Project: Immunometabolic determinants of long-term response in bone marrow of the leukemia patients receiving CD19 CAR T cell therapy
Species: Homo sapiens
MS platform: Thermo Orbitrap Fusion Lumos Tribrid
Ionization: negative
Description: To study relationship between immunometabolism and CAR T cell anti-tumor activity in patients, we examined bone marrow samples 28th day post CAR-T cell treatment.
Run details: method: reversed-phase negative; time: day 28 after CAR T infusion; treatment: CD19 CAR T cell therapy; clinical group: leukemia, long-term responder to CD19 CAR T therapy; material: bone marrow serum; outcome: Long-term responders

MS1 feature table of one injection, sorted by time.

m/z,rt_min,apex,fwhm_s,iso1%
159.066,13.21,1.7e5,21,-
333.018,13.22,1.8e5,18,-
324.871,13.23,3.6e5,14,-
224.062,13.23,3.5e5,14,-
229.937,13.23,2.2e5,14,-
457.237,13.24,5.5e5,15,-
173.046,13.24,4.7e5,18,-
687.545,13.24,2.9e5,11,-
745.553,13.24,2.8e5,13,-
870.547,13.24,2.5e5,13,63
363.876,13.24,2.0e5,13,-
232.932,13.25,3.9e5,18,-
245.103,13.25,3.1e5,15,-
564.331,13.25,2.4e5,16,-
157.931,13.25,2.4e5,28,-
749.247,13.25,1.9e5,10,-
329.902,13.25,1.8e5,16,-
273.134,13.25,1.7e5,19,-
177.903,13.25,1.6e5,9,-
203.937,13.26,5.0e5,5,-
189.932,13.26,3.9e5,26,-
299.919,13.26,3.7e5,13,-
178.297,13.26,3.2e5,9,-
682.262,13.26,2.4e5,8,47
254.939,13.27,3.1e5,7,-
178.957,13.28,4.6e5,9,-
280.938,13.28,3.9e5,8,-
242.944,13.28,2.2e5,18,-
129.879,13.28,1.7e5,10,-
129.936,13.29,8.4e5,15,-
173.926,13.29,6.7e5,13,-
232.952,13.29,2.9e5,11,-
206.953,13.29,1.7e5,9,-
306.938,13.29,1.6e5,11,-
204.957,13.30,1.2e6,11,-
184.950,13.30,4.8e5,12,-
158.951,13.30,3.3e5,11,-
215.092,13.32,2.9e5,18,-
1061.679,13.32,2.3e5,8,61
685.255,13.32,5.4e5,16,-
640.256,13.32,4.0e5,14,-
634.334,13.32,3.2e5,11,39
619.290,13.33,1.1e6,14,30
389.840,13.33,1.8e5,21,-
714.279,13.33,1.7e5,8,-
343.834,13.33,1.7e5,16,-
256.955,13.35,8.2e5,16,-
641.259,13.35,1.8e5,12,-
686.260,13.36,4.7e5,14,27
152.979,13.36,4.2e5,20,-
329.828,13.36,3.0e5,13,-
136.984,13.36,2.6e5,19,-
556.317,13.36,2.0e5,11,-
580.235,13.36,1.8e5,13,-
712.276,13.37,2.6e5,11,-
375.194,13.38,2.5e5,10,-
289.886,13.38,2.1e5,14,-
326.903,13.38,1.6e5,19,-
349.867,13.39,3.5e5,19,-
172.868,13.40,4.3e5,15,-
128.975,13.41,7.3e5,19,-
453.232,13.41,2.8e5,9,-
711.270,13.41,2.8e5,12,-
335.891,13.41,2.5e5,15,-
231.871,13.41,2.3e5,18,-
257.913,13.41,2.3e5,17,-
666.272,13.41,2.2e5,11,-
110.984,13.41,1.8e5,16,-
524.773,13.41,1.7e5,15,-
339.857,13.42,7.7e5,15,-
310.855,13.42,3.6e5,17,-
138.907,13.42,2.8e5,15,-
191.936,13.42,1.7e5,20,-
320.887,13.43,7.0e5,17,-
128.878,13.43,4.5e5,13,-
340.836,13.43,3.9e5,13,-
335.862,13.43,2.8e5,15,-
321.872,13.43,2.8e5,19,-
240.911,13.43,2.6e5,17,-
188.933,13.44,3.6e5,17,-
144.943,13.44,3.2e5,21,-
386.841,13.44,2.4e5,13,-
183.913,13.44,1.9e5,18,-
136.910,13.45,7.6e5,16,-
162.839,13.45,4.6e5,15,-
182.897,13.45,3.7e5,15,-
334.863,13.45,3.2e5,12,-
482.790,13.45,2.8e5,12,-
455.787,13.45,2.5e5,15,-
484.790,13.45,2.2e5,13,-
180.900,13.46,1.1e6,16,-
136.863,13.46,8.0e5,14,-
126.881,13.46,7.6e5,14,-
170.871,13.46,7.0e5,15,-
209.927,13.46,6.8e5,22,-
326.830,13.46,5.4e5,12,16
160.842,13.46,4.9e5,16,-
375.843,13.46,4.3e5,15,-
258.916,13.46,4.0e5,18,-
309.857,13.46,3.8e5,20,-
297.827,13.46,3.7e5,17,-
105.936,13.46,2.6e5,18,-
274.859,13.46,2.6e5,26,-
379.190,13.46,2.2e5,17,-
456.786,13.46,2.2e5,14,-
404.847,13.46,2.1e5,14,-
523.775,13.46,2.0e5,17,-
123.946,13.47,6.4e5,18,-
365.884,13.47,3.6e5,20,-
348.859,13.47,2.4e5,18,-
466.817,13.47,2.3e5,12,-
453.787,13.49,6.1e5,12,18
285.908,13.49,5.4e5,19,-
521.774,13.49,4.8e5,13,23
305.861,13.49,3.9e5,15,-
207.919,13.49,3.5e5,13,-
275.880,13.49,2.7e5,18,-
472.834,13.49,1.9e5,14,-
263.866,13.49,1.8e5,14,-
443.831,13.49,1.7e5,15,-
599.718,13.49,1.7e5,10,-
178.978,13.50,8.2e5,18,-
498.784,13.50,7.2e5,12,20
229.874,13.50,6.0e5,18,-
420.842,13.50,3.8e5,16,-
434.143,13.50,2.8e5,13,30
187.929,13.50,2.5e5,16,-
189.858,13.50,1.9e5,10,-
437.814,13.50,1.8e5,14,-
153.900,13.50,1.7e5,9,-
187.861,13.51,2.9e5,11,-
385.833,13.51,2.8e5,14,-
143.939,13.51,1.7e5,16,-
496.789,13.51,1.6e5,14,42
197.890,13.52,3.3e5,12,-
350.858,13.53,2.2e5,16,-
118.927,13.55,3.9e5,5,-
469.782,13.55,3.0e5,13,-
233.931,13.56,7.9e5,27,-
135.902,13.56,7.5e5,16,-
197.902,13.56,3.5e5,12,-
356.831,13.56,2.7e5,16,-
199.898,13.56,2.4e5,15,-
303.914,13.56,1.7e5,18,-
297.901,13.56,1.7e5,19,-
227.894,13.57,8.8e5,12,-
424.115,13.57,5.0e5,6,17
219.845,13.57,3.6e5,21,-
414.086,13.57,3.4e5,12,24
137.899,13.57,2.5e5,15,-
344.866,13.57,2.2e5,16,-
342.825,13.57,1.9e5,16,-
265.851,13.57,1.8e5,18,-
420.790,13.57,1.7e5,21,-
221.842,13.58,2.6e5,20,-
494.790,13.58,2.1e5,19,-
252.916,13.58,4.2e5,10,-
219.863,13.58,2.1e5,10,-
122.894,13.58,1.9e5,15,-
143.936,13.58,1.8e5,24,-
217.866,13.59,1.1e6,11,-
242.887,13.59,2.6e5,8,-
466.795,13.59,2.1e5,18,-
101.941,13.61,8.9e5,21,12
130.936,13.62,2.9e5,11,-
174.926,13.62,2.5e5,10,-
213.919,13.62,2.4e5,9,-
241.914,13.62,2.0e5,9,-
116.925,13.63,1.8e5,3,-
116.922,13.63,1.6e5,8,-
163.897,13.66,1.0e6,14,-
165.895,13.66,3.7e5,13,-
116.923,13.66,2.6e5,10,-
120.908,13.66,1.7e5,13,-
290.854,13.67,8.3e5,20,14
407.782,13.67,6.2e5,14,18
144.992,13.67,6.0e5,50,-
118.933,13.67,4.9e5,6,-
121.905,13.67,4.7e5,14,-
294.831,13.67,3.5e5,15,32
475.769,13.67,2.4e5,12,-
231.885,13.67,2.0e5,9,-
358.841,13.67,1.8e5,15,-
212.911,13.68,5.7e5,10,-
174.864,13.68,2.0e5,25,-
246.864,13.69,3.2e5,23,-
394.756,13.71,1.8e5,17,-
246.886,13.72,3.9e5,23,-
162.983,13.76,2.3e5,65,-
368.750,13.78,2.1e5,5,-
117.932,13.78,1.6e5,8,-
275.824,13.79,2.1e5,5,-
273.827,13.79,1.9e5,4,-
160.842,13.80,1.2e6,3,-
162.839,13.80,1.0e6,3,-
153.869,13.80,1.0e6,4,-
125.873,13.80,8.8e5,3,-
193.816,13.80,8.1e5,2,-
157.863,13.80,8.1e5,3,-
251.822,13.80,8.1e5,5,-
